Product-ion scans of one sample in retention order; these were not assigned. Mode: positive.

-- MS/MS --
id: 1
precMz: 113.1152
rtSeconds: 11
• 113.1125 (1.000)
• 69.0365 (0.155)
• 58.0649 (0.078)
• 58.0692 (0.078)
• 70.0652 (0.078)
• 71.0467 (0.078)
• 82.0719 (0.078)
• 84.0730 (0.078)
• 98.0832 (0.078)

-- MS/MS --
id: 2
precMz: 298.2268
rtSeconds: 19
• 256.9605 (1.000)
• 256.9673 (0.836)
• 266.2496 (0.672)
• 266.2542 (0.672)
• 266.2450 (0.508)
• 266.2657 (0.508)
• 111.0796 (0.328)
• 248.2368 (0.328)

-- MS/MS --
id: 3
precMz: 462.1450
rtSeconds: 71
• 462.1465 (1.000)
• 445.1297 (0.686)
• 445.1178 (0.634)
• 445.1089 (0.526)
• 445.1029 (0.423)
• 429.0934 (0.263)
• 429.0787 (0.211)
• 341.0150 (0.160)
• 445.1387 (0.160)
• 341.0071 (0.103)

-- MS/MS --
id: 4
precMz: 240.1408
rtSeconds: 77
• 127.0854 (1.000)
• 127.0902 (1.000)
• 127.0950 (0.804)
• 85.0398 (0.392)
• 180.9800 (0.392)
• 198.1248 (0.392)

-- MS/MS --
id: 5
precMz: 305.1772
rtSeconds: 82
• 200.1668 (1.000)
• 213.1254 (1.000)
• 241.1166 (1.000)
• 273.1459 (1.000)

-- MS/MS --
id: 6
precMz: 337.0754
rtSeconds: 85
• 337.0708 (1.000)
• 59.0630 (0.668)
• 337.0786 (0.668)
• 59.0674 (0.609)
• 80.9481 (0.054)

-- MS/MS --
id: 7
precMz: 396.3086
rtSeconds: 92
• 396.3069 (1.000)
• 396.3125 (0.663)
• 355.2046 (0.109)
• 55.0572 (0.054)

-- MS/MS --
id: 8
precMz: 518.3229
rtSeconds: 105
• 518.3269 (1.000)
• 518.3205 (0.737)
• 184.0687 (0.103)
• 310.2650 (0.052)
• 321.1701 (0.052)
• 371.1573 (0.052)
• 388.8883 (0.052)
• 414.0152 (0.052)
• 414.8867 (0.052)
• 421.3611 (0.052)

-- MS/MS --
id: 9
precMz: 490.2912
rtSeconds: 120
• 490.2964 (1.000)
• 490.2902 (0.666)
• 88.1145 (0.072)
• 431.1911 (0.072)
• 88.1079 (0.036)
• 88.1225 (0.036)
• 239.1435 (0.036)
• 278.1653 (0.036)
• 338.1481 (0.036)
• 381.1034 (0.036)

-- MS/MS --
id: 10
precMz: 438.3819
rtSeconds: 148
• 438.3765 (1.000)
• 438.3853 (0.737)
• 421.3489 (0.634)
• 421.3605 (0.423)
• 421.3402 (0.366)
• 239.1456 (0.160)
• 421.3344 (0.160)
• 133.0859 (0.103)

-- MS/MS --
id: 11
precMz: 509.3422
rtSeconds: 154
• 509.3373 (1.000)
• 491.3428 (0.093)
• 105.1089 (0.046)
• 124.9933 (0.046)
• 184.0724 (0.046)
• 380.9331 (0.046)
• 400.1925 (0.046)
• 415.2640 (0.046)
• 422.0606 (0.046)
• 447.7632 (0.046)

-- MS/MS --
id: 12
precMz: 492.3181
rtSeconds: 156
• 475.2999 (1.000)
• 492.3235 (0.668)
• 475.2906 (0.554)
• 475.3246 (0.168)
• 363.1736 (0.109)
• 419.2208 (0.109)
• 475.2660 (0.109)
• 475.3769 (0.109)
• 102.1261 (0.054)

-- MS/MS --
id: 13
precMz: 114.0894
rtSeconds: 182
• 114.0930 (1.000)
• 114.0900 (0.738)
• 114.0915 (0.477)
• 114.0869 (0.367)
• 114.0854 (0.258)
• 114.0884 (0.254)
• 97.0659 (0.074)
• 79.0552 (0.071)
• 86.1011 (0.071)
• 69.0144 (0.035)

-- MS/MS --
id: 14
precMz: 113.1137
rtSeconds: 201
• 113.1154 (1.000)
• 69.0331 (0.317)
• 69.0401 (0.159)
• 70.0700 (0.159)
• 71.0849 (0.159)
• 85.0644 (0.159)
• 85.0775 (0.159)
• 95.0207 (0.159)
• 96.0412 (0.159)
• 96.0842 (0.159)

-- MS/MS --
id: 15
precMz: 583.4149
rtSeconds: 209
• 583.4070 (1.000)
• 583.4139 (0.452)
• 565.3896 (0.171)
• 565.3997 (0.099)
• 565.4198 (0.075)
• 125.0927 (0.048)
• 473.3423 (0.048)
• 539.9120 (0.048)
• 565.0503 (0.024)
• 565.3090 (0.024)

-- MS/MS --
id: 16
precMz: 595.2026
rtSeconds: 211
• 595.2026 (1.000)
• 595.2095 (0.636)
• 59.0621 (0.089)
• 59.0686 (0.089)

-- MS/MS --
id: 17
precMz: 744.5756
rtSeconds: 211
• 744.5717 (1.000)
• 357.3301 (0.042)
• 473.3426 (0.042)
• 683.3513 (0.042)
• 683.5027 (0.042)
• 684.1493 (0.042)
• 685.0476 (0.042)
• 685.1992 (0.042)
• 686.6313 (0.042)
• 691.5419 (0.042)

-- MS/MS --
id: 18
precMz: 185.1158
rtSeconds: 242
• 185.1166 (1.000)
• 185.1128 (0.799)
• 84.0808 (0.098)
• 59.0695 (0.049)

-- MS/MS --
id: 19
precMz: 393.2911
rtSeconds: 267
• 393.2911 (1.000)
• 150.0228 (0.198)
• 151.0317 (0.198)
• 149.0191 (0.159)
• 149.0225 (0.159)
• 150.0298 (0.159)
• 167.0359 (0.159)
• 149.0277 (0.120)
• 168.0326 (0.120)
• 169.0396 (0.120)

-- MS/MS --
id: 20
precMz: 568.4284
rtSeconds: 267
• 568.4200 (1.000)
• 568.4368 (0.644)
• 568.4267 (0.514)
• 476.3682 (0.150)
• 551.4631 (0.150)
• 476.3590 (0.125)
• 551.4531 (0.125)
• 476.3466 (0.076)
• 551.4398 (0.076)

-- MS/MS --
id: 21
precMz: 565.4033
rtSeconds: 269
• 565.4095 (1.000)
• 427.2921 (0.078)
• 149.0934 (0.039)
• 563.6940 (0.039)

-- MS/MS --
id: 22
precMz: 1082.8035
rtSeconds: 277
• 1082.7942 (1.000)
• 1082.8127 (0.665)
• 1082.8035 (0.619)
• 1053.2572 (0.088)
• 551.4508 (0.042)
• 568.4345 (0.042)
• 874.7570 (0.042)
• 958.4694 (0.042)
• 960.6928 (0.042)
• 961.3761 (0.042)

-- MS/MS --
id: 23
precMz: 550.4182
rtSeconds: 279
• 550.4196 (1.000)
• 541.8941 (0.123)
• 58.0771 (0.061)

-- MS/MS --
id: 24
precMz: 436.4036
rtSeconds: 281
• 391.2848 (1.000)
• 391.2792 (0.772)
• 419.3704 (0.663)
• 419.3646 (0.446)
• 419.3849 (0.446)
• 391.2680 (0.337)
• 419.3588 (0.337)

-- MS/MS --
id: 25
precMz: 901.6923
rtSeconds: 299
• 901.7005 (1.000)
• 901.6793 (0.862)
• 901.6920 (0.771)
• 59.0662 (0.046)

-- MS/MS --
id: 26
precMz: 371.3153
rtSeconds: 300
• 371.3199 (1.000)
• 371.3118 (0.948)
• 129.0567 (0.423)
• 259.1914 (0.423)
• 129.0503 (0.366)
• 241.1840 (0.263)
• 147.0628 (0.211)
• 147.0697 (0.211)
• 241.1752 (0.160)
• 259.1823 (0.160)

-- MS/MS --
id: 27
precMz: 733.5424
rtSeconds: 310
• 733.5438 (1.000)
• 733.5323 (0.652)
• 733.5515 (0.549)
• 684.5703 (0.098)
• 495.0981 (0.049)

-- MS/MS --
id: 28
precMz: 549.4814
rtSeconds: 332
• 549.4845 (1.000)
• 540.9105 (0.366)
• 540.9236 (0.366)
• 540.8973 (0.277)
• 541.4034 (0.277)
• 520.3292 (0.179)

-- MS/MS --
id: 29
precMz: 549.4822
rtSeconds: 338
• 549.4810 (1.000)
• 549.4744 (0.595)
• 541.4000 (0.128)

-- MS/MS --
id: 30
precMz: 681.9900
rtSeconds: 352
• 681.9918 (1.000)
• 681.9844 (0.320)
• 593.9924 (0.103)
• 673.4620 (0.103)
• 88.1210 (0.052)

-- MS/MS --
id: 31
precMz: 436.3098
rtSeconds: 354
• 436.3050 (1.000)
• 436.3138 (0.965)
• 391.2735 (0.194)
• 391.2875 (0.162)
• 376.2861 (0.131)
• 149.0209 (0.064)
• 419.3673 (0.064)

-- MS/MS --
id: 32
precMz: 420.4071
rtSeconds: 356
• 403.3757 (1.000)
• 403.3814 (0.683)
• 403.3899 (0.622)
• 420.4047 (0.622)
• 151.0946 (0.244)
• 403.3587 (0.244)
• 403.3956 (0.244)
• 361.3155 (0.122)

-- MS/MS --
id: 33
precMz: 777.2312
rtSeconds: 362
• 777.2223 (1.000)
• 777.2380 (0.668)
• 733.1236 (0.109)
• 281.0410 (0.054)

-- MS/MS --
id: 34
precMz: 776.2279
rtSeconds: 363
• 776.2180 (1.000)
• 776.2377 (0.952)
• 776.2299 (0.720)
• 741.2061 (0.167)
• 371.1001 (0.108)
• 429.0848 (0.108)
• 445.1270 (0.108)
• 503.1096 (0.108)
• 59.0642 (0.054)

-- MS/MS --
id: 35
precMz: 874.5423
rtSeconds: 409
• 874.5444 (1.000)
• 874.5319 (0.902)
• 597.4871 (0.829)
• 597.4974 (0.585)
• 597.4733 (0.488)
• 857.5304 (0.488)
• 597.4802 (0.414)
• 857.5139 (0.414)
• 597.5043 (0.244)
• 857.4890 (0.244)

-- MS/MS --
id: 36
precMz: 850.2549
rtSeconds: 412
• 850.2461 (1.000)
• 850.2543 (0.551)
• 850.2626 (0.545)
• 389.1107 (0.107)
• 445.1204 (0.107)
• 815.2249 (0.107)
• 297.0732 (0.053)

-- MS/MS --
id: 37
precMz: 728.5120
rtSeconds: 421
• 728.5104 (1.000)
• 728.5180 (1.000)
• 728.5028 (0.911)
• 623.0496 (0.089)

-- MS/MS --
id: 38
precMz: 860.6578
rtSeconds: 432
• 860.6566 (1.000)
• 860.6691 (0.817)
• 518.4750 (0.044)
• 599.5125 (0.044)
• 738.8885 (0.044)
• 739.2342 (0.044)
• 744.9267 (0.044)
• 760.0848 (0.044)
• 761.9284 (0.044)
• 768.4553 (0.044)

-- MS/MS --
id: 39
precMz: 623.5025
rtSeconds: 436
• 623.4963 (1.000)
• 623.5104 (0.882)
• 623.5033 (0.862)
• 621.5856 (0.052)
• 119.0890 (0.026)

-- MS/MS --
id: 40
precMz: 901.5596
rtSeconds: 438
• 901.5681 (1.000)
• 901.5468 (0.967)
• 624.5006 (0.655)
• 884.5272 (0.642)
• 624.5147 (0.382)
• 884.5397 (0.372)
• 884.5566 (0.336)
• 884.5062 (0.306)
• 623.5123 (0.135)

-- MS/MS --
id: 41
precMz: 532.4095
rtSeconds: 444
• 532.4141 (1.000)
• 273.1830 (0.109)
• 515.4008 (0.109)
• 59.0631 (0.054)
• 284.0903 (0.054)
• 530.7397 (0.054)

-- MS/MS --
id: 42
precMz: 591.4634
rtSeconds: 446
• 591.4614 (1.000)
• 591.4683 (0.652)
• 59.0631 (0.049)
• 60.0630 (0.049)
• 462.9213 (0.049)
• 463.0064 (0.049)
• 471.1317 (0.049)
• 485.8051 (0.049)
• 487.0173 (0.049)
• 508.2468 (0.049)

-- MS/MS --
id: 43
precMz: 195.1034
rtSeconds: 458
• 89.0590 (1.000)
• 133.0849 (0.392)
• 163.0399 (0.392)
• 177.1106 (0.392)
• 75.0461 (0.196)

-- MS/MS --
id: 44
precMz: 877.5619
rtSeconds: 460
• 877.5598 (1.000)
• 600.5062 (0.637)
• 860.5245 (0.546)
• 600.4924 (0.518)
• 860.5370 (0.490)
• 860.5536 (0.460)
• 860.5121 (0.316)
• 860.5784 (0.316)

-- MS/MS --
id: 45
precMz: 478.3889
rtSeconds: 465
• 478.3948 (1.000)
• 88.1120 (0.780)
• 88.1094 (0.418)
• 88.1187 (0.311)
• 59.0610 (0.051)

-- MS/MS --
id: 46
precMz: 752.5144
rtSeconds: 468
• 752.5163 (1.000)
• 734.5555 (0.054)
• 735.3676 (0.054)
• 741.6453 (0.054)
• 455.2748 (0.026)
• 673.7497 (0.026)
• 677.7090 (0.026)
• 687.1207 (0.026)
• 690.2538 (0.026)
• 690.8145 (0.026)

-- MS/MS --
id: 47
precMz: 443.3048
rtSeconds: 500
• 443.3077 (1.000)
• 117.1163 (0.151)
• 59.0602 (0.097)

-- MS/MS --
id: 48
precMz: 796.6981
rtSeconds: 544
• 738.6417 (1.000)
• 738.6532 (0.775)
• 796.6976 (0.581)
• 738.6647 (0.518)
• 738.6301 (0.399)
• 738.6187 (0.229)
• 738.6033 (0.154)

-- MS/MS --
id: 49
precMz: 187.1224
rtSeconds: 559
• 187.1252 (1.000)
• 187.1213 (0.666)
• 145.1027 (0.167)
• 88.0232 (0.127)
• 104.9946 (0.082)
• 169.9634 (0.082)
• 60.0905 (0.041)
• 127.0871 (0.041)

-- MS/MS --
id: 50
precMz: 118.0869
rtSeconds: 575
• 118.0875 (1.000)
• 118.0845 (0.521)
• 86.0960 (0.200)
• 86.0999 (0.200)
• 58.0653 (0.078)
• 58.0707 (0.078)
• 72.0857 (0.078)
• 76.0839 (0.078)
• 101.1151 (0.078)
• 58.0352 (0.039)

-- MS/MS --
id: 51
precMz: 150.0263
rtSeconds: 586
• 150.0251 (1.000)
• 150.0285 (0.726)
• 122.0273 (0.051)
• 122.0414 (0.035)
• 132.1004 (0.035)
• 65.0427 (0.033)
• 66.0459 (0.033)
• 122.0351 (0.033)
• 62.9372 (0.017)
• 74.0725 (0.017)

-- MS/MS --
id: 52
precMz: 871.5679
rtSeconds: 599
• 784.5941 (1.000)
• 784.5822 (0.881)
• 784.5743 (0.763)
• 784.5663 (0.644)
• 784.5545 (0.463)
• 813.6174 (0.288)
• 871.5720 (0.288)

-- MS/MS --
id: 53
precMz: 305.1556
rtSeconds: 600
• 305.1544 (1.000)
• 305.1593 (0.603)
• 112.1216 (0.098)
• 288.2300 (0.098)
• 59.0709 (0.049)
• 199.1725 (0.049)
• 200.1667 (0.049)
• 207.1001 (0.049)
• 207.1693 (0.049)
• 217.0165 (0.049)

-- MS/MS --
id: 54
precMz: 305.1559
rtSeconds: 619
• 305.1588 (1.000)
• 305.1514 (0.667)
• 288.1551 (0.072)

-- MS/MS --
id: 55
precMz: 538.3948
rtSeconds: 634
• 538.4001 (1.000)
• 538.3935 (0.861)
• 505.1113 (0.217)
• 521.1229 (0.217)
• 521.1422 (0.217)
• 283.0434 (0.140)

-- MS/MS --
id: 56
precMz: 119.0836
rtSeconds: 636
• 119.0847 (1.000)
• 91.0542 (0.332)
• 91.0501 (0.168)
• 91.0582 (0.168)
• 60.0490 (0.109)
• 91.0609 (0.109)
• 91.0636 (0.109)
• 58.0664 (0.054)
• 60.0556 (0.054)
• 74.0106 (0.054)

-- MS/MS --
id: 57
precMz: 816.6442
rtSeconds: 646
• 816.6383 (1.000)
• 758.5936 (0.225)
• 783.5690 (0.225)

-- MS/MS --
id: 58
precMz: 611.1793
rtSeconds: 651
• 611.1824 (1.000)
• 589.2067 (0.089)
• 221.0840 (0.042)
• 225.1381 (0.042)
• 267.0001 (0.042)
• 282.0560 (0.042)
• 296.0984 (0.042)
• 312.2970 (0.042)
• 355.0586 (0.042)
• 356.0604 (0.042)

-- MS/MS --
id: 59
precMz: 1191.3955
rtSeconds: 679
• 1191.3903 (1.000)
• 1191.4049 (0.475)
• 809.5793 (0.197)
• 809.5873 (0.197)
• 787.5999 (0.158)
• 808.5585 (0.158)
• 808.5867 (0.158)
• 786.5970 (0.120)
• 809.5673 (0.120)
• 810.5887 (0.077)

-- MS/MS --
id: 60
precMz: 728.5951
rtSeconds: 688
• 728.5892 (1.000)
• 728.6007 (0.623)
• 710.5829 (0.125)
• 548.5249 (0.080)
• 211.2483 (0.040)
• 667.2915 (0.040)
• 668.5440 (0.040)

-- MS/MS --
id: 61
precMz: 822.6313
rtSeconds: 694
• 822.6239 (1.000)
• 822.6320 (0.599)
• 764.5974 (0.076)
• 820.0325 (0.076)
• 184.0724 (0.038)
• 489.1023 (0.038)
• 761.1672 (0.038)
• 761.4323 (0.038)
• 761.7832 (0.038)
• 762.2239 (0.038)

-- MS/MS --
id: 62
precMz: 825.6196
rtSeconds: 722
• 825.6141 (1.000)
• 825.6262 (0.940)
• 184.0727 (0.060)
• 703.8275 (0.060)
• 781.9520 (0.060)

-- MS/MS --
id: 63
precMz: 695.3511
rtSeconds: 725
• 695.3596 (1.000)
• 695.3484 (0.686)
• 59.0643 (0.052)
• 269.2069 (0.052)
• 607.1615 (0.052)
• 635.1473 (0.052)
• 636.3764 (0.052)
• 651.1133 (0.052)
• 651.2214 (0.052)
• 651.9824 (0.052)

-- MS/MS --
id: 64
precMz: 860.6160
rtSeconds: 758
• 860.6072 (1.000)
• 860.6280 (0.762)
• 839.6269 (0.084)

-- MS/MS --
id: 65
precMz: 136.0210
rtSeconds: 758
• 136.0214 (1.000)
• 136.0181 (0.577)
• 108.0803 (0.103)
• 65.0426 (0.052)
• 74.0687 (0.052)
• 76.9662 (0.052)
• 93.0574 (0.052)
• 106.0598 (0.052)
• 107.0487 (0.052)
• 109.0652 (0.052)

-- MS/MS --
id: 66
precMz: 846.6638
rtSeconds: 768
• 846.6626 (1.000)
• 846.6544 (0.833)
• 846.6749 (0.766)
• 788.6039 (0.532)
• 788.6119 (0.438)
• 788.6317 (0.374)
• 788.5881 (0.280)
• 786.7283 (0.064)
• 184.0704 (0.061)

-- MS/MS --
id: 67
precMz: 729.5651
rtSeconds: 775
• 729.5647 (1.000)
• 729.5723 (0.878)
• 337.2626 (0.084)
• 588.5264 (0.084)
• 104.1146 (0.042)

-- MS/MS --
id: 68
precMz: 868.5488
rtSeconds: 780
• 868.5463 (1.000)
• 868.5588 (0.512)
• 868.5380 (0.468)
• 810.5935 (0.060)
• 834.6110 (0.040)
• 380.2137 (0.020)

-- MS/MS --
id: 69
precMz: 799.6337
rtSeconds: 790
• 799.6268 (1.000)
• 799.6389 (0.976)
• 785.6331 (0.147)
• 785.6450 (0.123)
• 785.6529 (0.099)
• 785.6727 (0.099)
• 785.6172 (0.075)
• 184.0762 (0.048)
• 788.5901 (0.048)

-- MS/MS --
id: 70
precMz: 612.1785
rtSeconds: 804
• 612.1881 (1.000)
• 612.1812 (0.886)
• 612.2021 (0.723)
• 612.1707 (0.668)
• 612.1951 (0.668)
• 612.5063 (0.554)
• 612.2091 (0.446)
• 612.4958 (0.386)
• 612.4888 (0.332)
• 612.1497 (0.223)

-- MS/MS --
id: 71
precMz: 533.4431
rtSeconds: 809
• 516.4197 (1.000)
• 533.4464 (0.652)
• 533.4399 (0.603)
• 516.4036 (0.500)
• 516.4325 (0.250)
• 329.2100 (0.201)
• 330.2234 (0.201)
• 143.0164 (0.098)
• 475.2705 (0.098)

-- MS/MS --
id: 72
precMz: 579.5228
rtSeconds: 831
• 579.5298 (1.000)
• 579.5197 (0.994)
• 301.1371 (0.529)
• 301.1420 (0.529)

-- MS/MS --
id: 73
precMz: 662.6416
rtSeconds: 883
• 662.6342 (1.000)
• 662.6451 (0.954)
• 644.6313 (0.588)
• 644.6385 (0.512)
• 644.6170 (0.473)
• 644.6457 (0.473)
• 644.5955 (0.196)

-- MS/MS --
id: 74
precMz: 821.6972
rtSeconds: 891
• 821.6911 (1.000)
• 821.7073 (0.715)
• 821.6992 (0.625)
• 804.6767 (0.079)

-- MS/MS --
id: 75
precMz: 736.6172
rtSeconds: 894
• 736.6197 (1.000)
• 736.6082 (0.744)
• 736.6274 (0.660)
• 701.5796 (0.204)
• 676.9944 (0.080)
• 701.5497 (0.080)
• 719.5101 (0.080)

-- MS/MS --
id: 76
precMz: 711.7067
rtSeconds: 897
• 711.7172 (1.000)
• 711.7096 (0.886)
• 711.6945 (0.832)
• 711.7021 (0.609)
• 711.7322 (0.386)
• 711.6267 (0.277)
• 711.5777 (0.223)
• 711.5890 (0.223)
• 711.6794 (0.223)
• 711.4948 (0.168)

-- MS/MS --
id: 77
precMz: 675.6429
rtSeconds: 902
• 675.6458 (1.000)
• 675.6348 (0.967)
• 652.6599 (0.060)

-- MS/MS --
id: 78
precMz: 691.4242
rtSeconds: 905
• 691.4219 (1.000)
• 413.2585 (0.652)
• 413.2643 (0.549)
• 691.4294 (0.500)
• 301.1414 (0.250)
• 301.1340 (0.201)

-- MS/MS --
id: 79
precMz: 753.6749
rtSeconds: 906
• 753.6854 (1.000)
• 753.6738 (0.940)
• 736.4888 (0.120)
• 58.9153 (0.060)

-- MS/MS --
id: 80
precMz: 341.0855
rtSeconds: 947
• 341.0900 (1.000)
• 341.0847 (0.554)
• 59.0641 (0.081)
• 59.0696 (0.081)
• 237.0720 (0.039)

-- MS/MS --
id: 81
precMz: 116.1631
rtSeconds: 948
• 74.0988 (1.000)
• 72.0828 (0.051)

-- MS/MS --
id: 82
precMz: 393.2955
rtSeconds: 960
• 393.2920 (1.000)
• 59.0631 (0.115)
• 149.0211 (0.115)
• 150.0249 (0.115)
• 168.0366 (0.115)
• 169.0381 (0.115)
• 281.1594 (0.115)
• 318.1515 (0.115)
• 357.1273 (0.057)

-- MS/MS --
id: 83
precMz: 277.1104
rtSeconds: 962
• 59.0598 (1.000)
• 190.1210 (1.000)
• 217.0516 (1.000)
• 218.9897 (1.000)

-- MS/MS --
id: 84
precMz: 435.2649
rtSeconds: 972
• 435.2607 (1.000)
• 435.2696 (0.434)
• 59.0652 (0.120)
• 179.0272 (0.120)
• 157.0798 (0.078)
• 179.0385 (0.078)
• 377.2046 (0.078)

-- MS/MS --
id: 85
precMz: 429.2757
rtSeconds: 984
• 429.2751 (1.000)
• 59.0653 (0.252)

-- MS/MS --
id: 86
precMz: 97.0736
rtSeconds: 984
• 97.0756 (1.000)
• 97.0770 (0.438)
• 97.0728 (0.416)
• 97.0742 (0.377)
• 56.0534 (0.039)
• 55.0592 (0.020)
• 55.0624 (0.020)
• 56.0491 (0.020)
• 56.0555 (0.020)
• 56.0618 (0.020)

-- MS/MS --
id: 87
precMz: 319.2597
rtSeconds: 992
• 319.2553 (1.000)
• 319.2603 (0.789)
• 214.9373 (0.103)
• 236.0939 (0.103)

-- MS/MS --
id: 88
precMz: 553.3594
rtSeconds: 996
• 553.3639 (1.000)
• 493.1703 (0.093)

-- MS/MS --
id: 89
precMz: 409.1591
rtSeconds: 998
• 409.1595 (1.000)
• 409.1538 (0.634)
• 392.2754 (0.211)
• 351.1739 (0.160)
• 179.0331 (0.103)
• 244.9445 (0.103)

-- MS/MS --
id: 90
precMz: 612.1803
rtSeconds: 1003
• 612.1776 (1.000)
• 357.0603 (0.080)

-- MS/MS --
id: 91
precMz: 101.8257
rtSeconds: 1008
• 60.0477 (1.000)
• 60.0838 (0.659)
• 74.0966 (0.393)
• 74.1015 (0.386)
• 74.0990 (0.342)
• 58.0694 (0.233)
• 58.0737 (0.113)

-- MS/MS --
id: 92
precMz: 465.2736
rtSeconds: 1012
• 465.2779 (1.000)
• 448.1073 (0.643)
• 405.2282 (0.554)
• 301.1400 (0.464)

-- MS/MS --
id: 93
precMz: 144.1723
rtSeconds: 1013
• 144.1712 (1.000)
• 102.0931 (0.598)
• 60.0476 (0.500)
• 102.0888 (0.500)
• 102.0959 (0.402)
• 85.0813 (0.304)
• 60.0432 (0.196)

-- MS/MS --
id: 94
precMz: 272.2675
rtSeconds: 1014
• 272.2638 (1.000)
• 186.9918 (0.417)
• 186.9976 (0.354)
• 107.9656 (0.292)
• 189.9712 (0.208)
• 214.1536 (0.208)

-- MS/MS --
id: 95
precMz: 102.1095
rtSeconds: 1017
• 60.0476 (1.000)
• 60.0849 (0.851)
• 74.0978 (0.378)
• 58.0683 (0.183)
• 72.0806 (0.109)

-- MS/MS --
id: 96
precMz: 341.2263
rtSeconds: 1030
• 341.2238 (1.000)
• 59.0665 (0.313)
• 59.0610 (0.190)
• 179.0238 (0.123)

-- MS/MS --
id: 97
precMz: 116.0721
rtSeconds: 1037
• 74.0988 (1.000)
• 72.0828 (0.054)

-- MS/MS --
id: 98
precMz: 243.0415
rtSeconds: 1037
• 183.0192 (1.000)
• 243.0440 (0.964)
• 183.0250 (0.775)
• 243.0396 (0.775)
• 141.9961 (0.257)
• 184.9895 (0.257)
• 187.1441 (0.149)
• 113.0567 (0.112)
• 165.9912 (0.112)
• 183.9819 (0.072)

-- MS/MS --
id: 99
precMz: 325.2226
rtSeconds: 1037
• 325.2236 (1.000)
• 88.1170 (0.645)
• 164.0003 (0.645)
• 290.2000 (0.645)

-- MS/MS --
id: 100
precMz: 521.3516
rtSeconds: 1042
• 463.2859 (1.000)
• 463.2951 (0.902)
• 463.3012 (0.701)
• 463.3073 (0.603)
• 521.3482 (0.402)
• 463.2039 (0.098)
• 477.0721 (0.098)

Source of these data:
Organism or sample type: Homo sapiens
Preparation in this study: Plasma lipid extraction; UPLC (ACQUITY H-Class) coupled to TripleTOF 5600 mass spectrometer.
Material: plasma
Data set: Comparable plasma lipid changes in patients with high-grade cervical intraepithelial neoplasia and patients with cervical cancer
